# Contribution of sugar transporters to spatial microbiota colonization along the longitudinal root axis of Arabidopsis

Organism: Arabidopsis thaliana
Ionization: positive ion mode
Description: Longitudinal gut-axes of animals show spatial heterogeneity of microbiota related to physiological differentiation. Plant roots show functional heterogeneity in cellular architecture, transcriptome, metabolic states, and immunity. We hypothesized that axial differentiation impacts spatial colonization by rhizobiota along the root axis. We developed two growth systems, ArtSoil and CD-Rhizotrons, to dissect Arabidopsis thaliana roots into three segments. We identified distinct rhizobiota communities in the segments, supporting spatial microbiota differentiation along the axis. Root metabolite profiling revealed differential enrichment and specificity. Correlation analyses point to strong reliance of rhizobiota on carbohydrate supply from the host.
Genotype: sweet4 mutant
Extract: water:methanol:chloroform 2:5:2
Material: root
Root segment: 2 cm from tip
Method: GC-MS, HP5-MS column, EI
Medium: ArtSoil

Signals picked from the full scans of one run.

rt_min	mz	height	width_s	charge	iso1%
13.56	75.0	9.1e4	3	1	9
13.56	131.0	4.5e4	2	-	-
13.56	128.1	4.0e4	2	-	-
13.56	126.0	2.4e4	2	-	-
13.56	145.1	2.3e4	2	-	-
13.56	139.1	2.1e4	2	-	-
13.56	100.0	2.0e4	2	-	-
13.56	114.1	2.0e4	2	-	-
13.56	130.0	1.6e4	2	-	-
13.56	230.1	1.6e4	2	-	-
13.56	204.1	1.6e4	2	-	-
13.56	116.0	1.5e4	2	-	-
13.56	301.1	1.5e4	2	-	-
13.56	115.0	1.4e4	2	-	-
13.56	273.1	1.4e4	2	1	26
13.56	142.0	1.3e4	2	-	-
13.56	132.0	1.2e4	2	-	-
13.56	203.1	6.0e4	2	-	-
13.56	347.2	3.8e4	2	1	27
13.56	229.1	2.9e4	2	-	-
13.56	133.0	2.2e4	2	-	-
13.56	227.1	2.2e4	2	-	-
13.56	129.1	1.6e4	2	-	-
13.56	362.2	1.3e4	2	1	35
13.57	257.1	1.4e4	2	-	-
13.57	218.1	5.6e4	2	-	-
13.57	232.1	2.5e4	2	1	24
13.57	217.1	2.1e5	2	-	-
13.57	219.1	2.3e4	2	-	-
13.57	450.3	1.7e4	1	1	38
13.57	191.1	1.3e4	2	1	23
13.57	305.1	1.2e4	2	1	34
13.58	253.0	1.2e4	2	1	29
13.62	292.1	2.0e4	2	1	29
13.69	295.1	1.8e4	1	1	24
13.74	292.1	2.3e4	2	-	-
13.74	217.1	1.4e4	2	1	24
13.82	77.0	3.8e4	3	-	-
13.82	121.1	2.9e4	2	1	10
13.82	120.0	2.6e4	2	-	-
13.82	214.1	3.3e4	2	1	17
13.84	334.2	1.4e4	2	1	31
13.87	204.1	1.6e4	2	-	-
13.88	73.1	9.7e4	3	1	10
13.89	429.1	8.8e4	2	1	42
13.89	355.1	5.0e4	2	1	37
13.89	221.1	4.9e4	2	1	25
13.89	341.0	3.3e4	2	1	36
13.89	431.1	2.7e4	2	1	30
13.89	281.0	2.6e4	2	1	27
13.89	207.0	2.2e4	2	1	23
13.89	401.0	1.5e4	2	1	38
13.97	204.1	1.2e4	2	1	25
14.01	273.1	7.9e4	2	1	23
14.01	347.1	1.8e4	2	1	31
14.01	375.1	1.8e4	2	1	34
14.01	363.1	1.7e4	2	1	38
14.08	258.2	3.4e4	2	1	23
14.08	117.0	1.9e4	4	-	-
14.08	285.2	1.5e4	2	1	31
14.11	118.1	2.4e4	2	-	-
14.11	209.1	1.9e4	2	1	19
14.11	224.1	1.7e4	2	1	22
14.28	73.1	2.3e5	2	1	10
14.28	173.0	1.5e5	2	1	15
14.28	157.0	1.1e5	2	1	14
14.28	316.1	9.3e4	2	1	25
14.28	129.0	3.8e4	2	-	-
14.28	290.1	3.2e4	2	1	23
14.28	133.0	2.4e4	2	-	-
14.28	246.1	2.2e4	2	-	-
14.28	117.0	1.8e4	2	1	14
14.28	231.1	1.8e4	2	1	25
14.28	89.0	1.6e4	2	1	12
14.28	103.0	1.6e4	2	-	-
14.29	245.1	5.6e4	2	-	-
14.29	143.0	1.3e4	2	1	19
14.29	217.1	1.2e4	3	-	-
14.43	405.1	1.2e4	2	1	36
14.43	327.0	1.4e4	2	1	34
14.44	129.0	1.7e4	2	-	-
14.44	228.1	3.1e4	2	1	20
14.44	213.1	1.3e4	2	1	22
14.50	173.0	2.8e4	2	1	15
14.50	157.0	2.1e4	2	1	16
14.50	316.1	1.6e4	2	1	25
14.53	217.1	3.2e4	2	1	22
14.53	103.0	2.6e4	3	1	13
14.53	307.1	2.1e4	2	1	33
14.58	205.1	2.0e4	2	1	23
14.58	275.1	1.4e4	2	1	25
14.59	217.1	3.6e4	3	1	22
14.59	157.0	1.2e4	2	-	-
14.59	73.1	2.3e5	2	1	11
14.59	201.1	3.4e4	2	-	-
14.59	261.1	3.2e4	2	1	28
14.59	171.1	2.8e4	2	-	-
14.59	146.1	2.6e4	2	-	-
14.59	173.0	2.3e4	2	-	-
14.59	130.0	1.8e4	2	-	-
14.59	245.1	1.7e4	2	-	-
14.59	133.0	1.5e4	2	-	-
14.59	172.1	1.4e4	2	-	-
14.59	72.1	1.3e4	2	-	-
14.59	190.1	1.3e4	2	-	-
14.59	317.1	1.1e4	1	-	-
14.60	331.2	2.4e5	2	1	29
14.60	188.1	8.5e4	2	-	-
14.60	187.1	6.7e4	1	-	-
14.60	431.2	6.3e4	2	1	37
14.60	100.0	5.8e4	2	-	-
14.60	446.2	5.7e4	2	1	42
14.60	243.1	5.4e4	2	1	23
14.60	189.1	5.3e4	2	-	-
14.60	316.1	2.8e4	1	-	-
14.60	357.1	2.1e4	2	1	39
14.60	356.2	1.8e4	1	-	-
14.60	330.2	1.6e4	2	-	-
14.60	174.0	1.3e4	2	-	-
14.60	258.1	1.2e4	2	-	-
14.61	103.0	2.0e4	3	-	-
14.61	307.2	1.7e4	2	1	29
14.64	428.2	1.5e4	2	-	-
14.64	518.3	2.4e4	2	1	54
14.68	191.1	1.1e4	2	1	21
14.68	204.1	2.8e4	3	-	-
14.75	73.1	2.5e5	2	1	10
14.75	205.1	2.4e5	2	1	20
14.75	160.1	1.3e5	2	1	18
14.75	103.1	5.6e4	2	1	10
14.75	157.0	4.3e4	2	1	19
14.75	129.0	4.3e4	2	-	-
14.75	117.0	3.6e4	2	1	13
14.75	204.1	3.2e4	2	-	-
14.75	189.1	2.7e4	2	-	-
14.75	191.1	1.8e4	3	1	20
14.75	307.1	1.6e4	2	1	28
14.75	231.1	1.5e4	2	-	-
14.75	89.0	1.4e4	2	1	13
14.75	305.1	1.4e4	2	-	-
14.75	130.0	1.2e4	2	-	-
14.75	201.1	1.2e4	2	-	-
14.75	319.2	3.3e5	2	1	29
14.75	217.1	1.2e5	2	1	23
14.75	229.1	3.2e4	2	-	-
14.75	133.0	2.9e4	2	-	-
14.75	291.1	1.5e4	2	1	30
14.90	103.0	1.4e4	2	1	15
14.90	319.2	4.2e4	2	1	29
14.90	205.1	3.2e4	2	1	22
14.90	160.1	1.5e4	2	1	19
14.91	217.1	1.4e4	2	-	-
14.95	218.1	1.5e4	2	1	18
15.06	374.1	1.8e4	2	1	34
15.13	73.1	8.8e4	3	1	9
15.13	281.0	7.7e4	2	1	27
15.13	221.1	4.5e4	2	1	25
15.13	429.1	3.2e4	2	1	41
15.13	355.1	3.1e4	2	1	35
15.13	207.0	2.7e4	2	1	23
15.13	341.0	2.6e4	2	1	34
15.13	415.1	1.4e4	2	1	42
15.13	503.2	3.1e4	2	1	52
15.13	505.2	1.2e4	2	1	34
15.33	204.1	2.0e4	2	1	24
15.52	117.1	1.1e4	3	-	-
15.55	292.1	3.8e4	2	1	30
15.55	217.1	3.0e4	2	1	22
15.55	319.1	2.6e4	2	1	30
15.55	205.1	2.2e4	2	1	21
15.55	305.1	1.7e4	2	-	-
15.55	333.1	1.4e4	2	1	32
15.55	103.0	1.3e4	3	1	13
15.63	69.1	5.2e4	2	-	-
15.63	85.1	1.1e4	2	-	-
15.63	313.3	7.4e5	2	1	26
15.63	117.0	6.4e5	2	1	10
15.63	73.1	4.0e5	2	1	11
15.63	132.0	3.4e5	2	-	-
15.63	75.0	2.8e5	2	1	8
15.63	129.0	2.5e5	2	1	14
15.63	145.1	2.1e5	2	1	14
15.63	131.0	1.0e5	2	-	-
15.63	328.3	7.0e4	2	1	26
15.63	201.1	7.0e4	2	1	17
15.63	133.0	6.8e4	2	-	-
15.63	285.2	4.3e4	2	1	24
15.63	269.2	4.0e4	2	1	24
15.63	116.0	3.5e4	2	-	-
15.63	83.1	3.3e4	2	-	-
15.63	97.1	2.9e4	2	-	-
15.63	95.1	2.7e4	2	-	-
15.63	187.1	2.6e4	2	-	-
15.63	81.1	2.5e4	2	-	-
15.63	185.1	2.5e4	2	1	18
15.63	159.1	2.4e4	2	1	17
15.63	98.1	2.3e4	2	-	-
15.63	243.2	2.3e4	2	1	23
15.63	143.0	2.2e4	2	1	18
15.63	134.0	2.0e4	2	-	-
